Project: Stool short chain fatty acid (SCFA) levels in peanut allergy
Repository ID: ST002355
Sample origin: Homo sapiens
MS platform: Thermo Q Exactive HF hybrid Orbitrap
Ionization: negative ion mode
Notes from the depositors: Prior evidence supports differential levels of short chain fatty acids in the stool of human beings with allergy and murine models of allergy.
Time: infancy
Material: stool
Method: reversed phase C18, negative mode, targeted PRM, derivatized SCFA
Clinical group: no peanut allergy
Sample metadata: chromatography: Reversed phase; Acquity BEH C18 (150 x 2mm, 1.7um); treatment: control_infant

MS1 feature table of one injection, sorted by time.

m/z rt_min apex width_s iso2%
429.8601 9.67 5.5e3 3 -
318.0926 9.67 1.8e4 3 -
440.1331 9.67 1.4e4 3 -
355.1053 9.67 1.2e4 3 -
336.1570 9.67 1.4e4 3 -
345.0183 9.67 7.6e3 9 -
451.2709 9.68 1.0e4 2 -
154.9180 9.68 6.3e3 8 -
226.9007 9.68 5.7e3 2 -
315.0740 9.69 5.9e3 1 -
329.0072 9.69 5.7e3 4 -
235.9911 9.69 1.6e4 11 -
174.9982 9.69 8.9e3 3 -
203.8441 9.69 8.4e3 11 -
208.0725 9.69 7.3e3 7 -
171.0656 9.69 5.6e3 4 -
242.9862 9.69 5.5e3 2 -
330.8998 9.70 9.0e3 41 -
443.8661 9.70 7.4e3 13 -
233.9468 9.70 6.2e3 3 -
176.9515 9.70 7.3e3 8 -
277.0113 9.70 6.5e3 6 -
235.0036 9.70 5.6e3 2 -
196.8850 9.70 5.6e3 3 -
229.9010 9.71 6.7e3 3 -
197.0027 9.71 6.3e3 3 -
409.0309 9.71 6.0e3 2 -
191.0194 9.71 5.8e3 2 -
375.2393 9.71 8.6e3 3 -
219.9498 9.71 6.4e3 4 -
222.0884 9.71 2.0e4 4 -
431.2293 9.71 1.2e4 3 -
285.0371 9.71 1.0e4 39 -
154.9954 9.71 7.0e3 5 -
195.0046 9.71 5.9e3 2 -
396.9946 9.71 5.8e3 3 -
366.9838 9.71 5.7e3 2 -
281.0259 9.71 5.6e3 3 -
377.0447 9.72 6.8e3 2 -
427.0213 9.72 6.6e3 4 -
377.0244 9.72 6.6e3 3 -
325.9015 9.72 6.0e3 2 -
173.0813 9.72 5.9e3 4 -
249.0193 9.72 5.7e3 3 -
185.0027 9.72 9.0e3 37 -
168.0296 9.72 8.2e3 6 -
199.0006 9.72 6.8e3 4 -
289.0323 9.73 1.3e4 37 -
161.9129 9.73 6.7e3 7 -
221.9028 9.73 6.4e3 5 -
411.0467 9.73 6.3e3 3 -
187.8731 9.73 5.4e3 2 -
234.9342 9.73 7.2e3 3 -
333.8986 9.73 6.9e3 5 -
345.0185 9.73 6.6e3 2 -
257.9192 9.73 6.2e3 3 -
208.9841 9.73 6.0e3 2 -
365.1409 9.73 5.4e3 2 -
423.6976 9.74 7.8e3 3 -
343.0030 9.74 7.2e3 2 -
235.0977 9.74 6.1e3 4 -
228.9085 9.74 5.8e3 3 -
290.9916 9.74 9.7e3 13 -
265.8902 9.74 1.0e4 66 -
230.9089 9.74 7.2e3 17 -
153.8678 9.74 6.9e3 2 -
360.1731 9.75 2.2e4 3 -
272.8992 9.75 7.0e3 16 -
304.9177 9.75 6.7e3 3 -
301.0321 9.75 5.6e3 3 -
287.0122 9.75 7.5e3 5 -
199.0009 9.75 6.0e3 5 -
257.0220 9.75 6.0e3 2 -
401.0257 9.75 5.9e3 3 -
258.0289 9.76 7.5e3 2 -
187.0383 9.76 6.0e3 2 -
435.0084 9.76 5.6e3 4 -
469.2272 9.76 2.0e4 3 -
285.0481 9.76 9.4e3 3 -
269.0022 9.76 7.2e3 4 -
228.9636 9.76 7.0e3 14 -
329.0434 9.76 6.2e3 6 -
362.9414 9.76 5.6e3 3 -
264.9348 9.77 1.2e4 86 -
274.9928 9.77 7.2e3 13 -
322.8873 9.77 6.3e3 3 -
174.9979 9.78 1.4e4 4 -
219.8454 9.78 1.0e4 29 -
164.9281 9.78 8.7e3 3 -
359.9988 9.78 6.8e3 11 -
481.3178 9.78 1.7e4 3 -
453.2866 9.78 1.2e4 3 -
375.1853 9.78 7.3e3 2 -
200.9192 9.78 6.1e3 3 -
375.2394 9.79 9.1e3 4 -
196.9545 9.79 6.6e3 3 -
377.0447 9.79 6.4e3 3 -
175.9681 9.79 6.0e3 1 -
411.1066 9.79 1.0e4 1 -
170.9868 9.79 1.0e4 10 -
233.9468 9.79 7.0e3 2 -
191.0194 9.79 6.4e3 2 -
208.9841 9.79 5.8e3 2 -
411.0468 9.80 7.6e3 16 -
347.0135 9.80 6.4e3 2 -
311.8339 9.80 8.7e3 31 -
287.9059 9.80 7.5e3 19 -
184.8951 9.80 7.0e3 2 -
277.0113 9.80 6.9e3 7 -
346.9977 9.80 6.9e3 2 -
367.0402 9.80 6.7e3 4 -
405.0010 9.80 6.6e3 2 -
229.9011 9.80 6.5e3 2 -
235.0036 9.80 6.0e3 2 -
207.8777 9.81 6.1e3 3 -
361.0137 9.81 7.2e3 11 -
325.9014 9.81 6.3e3 2 -
343.9064 9.81 6.2e3 2 -
224.9957 9.82 9.3e3 29 -
197.0028 9.82 7.6e3 9 -
443.8660 9.82 7.5e3 3 -
230.9878 9.82 6.7e3 6 -
234.9342 9.82 6.4e3 2 -
235.9901 9.82 1.6e4 8 -
209.9187 9.82 7.4e3 2 -
168.0296 9.82 7.1e3 1 -
298.8877 9.82 6.4e3 4 -
324.1398 9.83 7.8e3 2 -
345.0185 9.83 7.6e3 18 -
154.9954 9.83 6.8e3 1 -
229.1446 9.83 6.5e3 3 -
349.0305 9.83 6.3e3 2 -
257.9193 9.83 5.4e3 3 -
392.0052 9.83 8.1e3 21 -
286.9125 9.83 6.1e3 3 -
265.0309 9.83 7.4e3 9 -
221.9028 9.84 6.9e3 8 -
161.8933 9.84 6.3e3 1 -
237.0155 9.84 1.0e4 38 -
224.9792 9.84 9.5e3 15 -
262.9952 9.84 8.7e3 9 -
176.9516 9.84 7.4e3 8 -
160.8413 9.84 7.1e3 4 -
409.0511 9.84 5.9e3 3 -
191.0194 9.84 5.6e3 3 -
333.0846 9.85 1.4e4 3 -
249.9640 9.85 7.3e3 6 -
377.0448 9.85 7.1e3 7 -
250.0835 9.85 6.4e3 2 -
227.9667 9.85 5.7e3 3 -
170.9869 9.85 1.0e4 11 -
411.0105 9.85 9.7e3 68 -
259.9341 9.85 7.9e3 20 -
209.9188 9.85 7.0e3 8 -
449.2764 9.85 6.9e3 1 -
180.8991 9.85 6.6e3 11 -
187.9414 9.85 6.5e3 4 -
245.0049 9.85 6.0e3 6 -
306.0656 9.86 1.8e4 3 -
247.9240 9.86 8.3e3 43 -
308.0626 9.86 7.6e3 2 -
311.0138 9.86 7.4e3 6 -
230.9873 9.86 7.0e3 3 -
343.0228 9.86 5.9e3 4 -
154.9954 9.86 6.8e3 1 -
466.9981 9.86 6.5e3 2 -
367.0403 9.86 6.4e3 3 -
197.0605 9.87 7.7e3 3 -
329.0074 9.87 7.7e3 8 -
304.9163 9.87 7.3e3 4 -
250.1451 9.87 7.0e3 16 -
199.0021 9.87 6.9e3 4 -
314.8745 9.87 5.4e3 4 -
154.9180 9.87 6.3e3 5 -
364.1522 9.87 1.8e4 3 -
166.9262 9.87 1.0e4 30 -
405.0011 9.87 6.5e3 6 -
445.0125 9.87 6.4e3 4 -
184.8949 9.87 6.2e3 1 -
335.0541 9.88 1.0e4 59 -
375.0090 9.88 6.7e3 2 -
187.0384 9.88 6.3e3 11 -
431.0329 9.88 7.5e3 3 -
187.9414 9.88 6.7e3 2 -
329.0435 9.88 5.5e3 3 -
398.9902 9.89 6.6e3 2 -
161.8934 9.89 5.4e3 2 -
234.9343 9.90 9.2e3 7 -
242.9897 9.90 9.1e3 15 -
272.8993 9.90 6.8e3 9 -
164.8949 9.90 6.5e3 2 -
443.8661 9.90 6.5e3 5 -
396.9948 9.90 6.4e3 4 -
439.0039 9.90 6.3e3 3 -
243.9471 9.90 7.8e3 15 -
174.9144 9.90 7.8e3 21 -
199.0005 9.90 7.3e3 10 -
264.1187 9.90 7.4e3 2 -
310.1243 9.90 7.3e3 2 -
247.9848 9.90 6.9e3 2 -
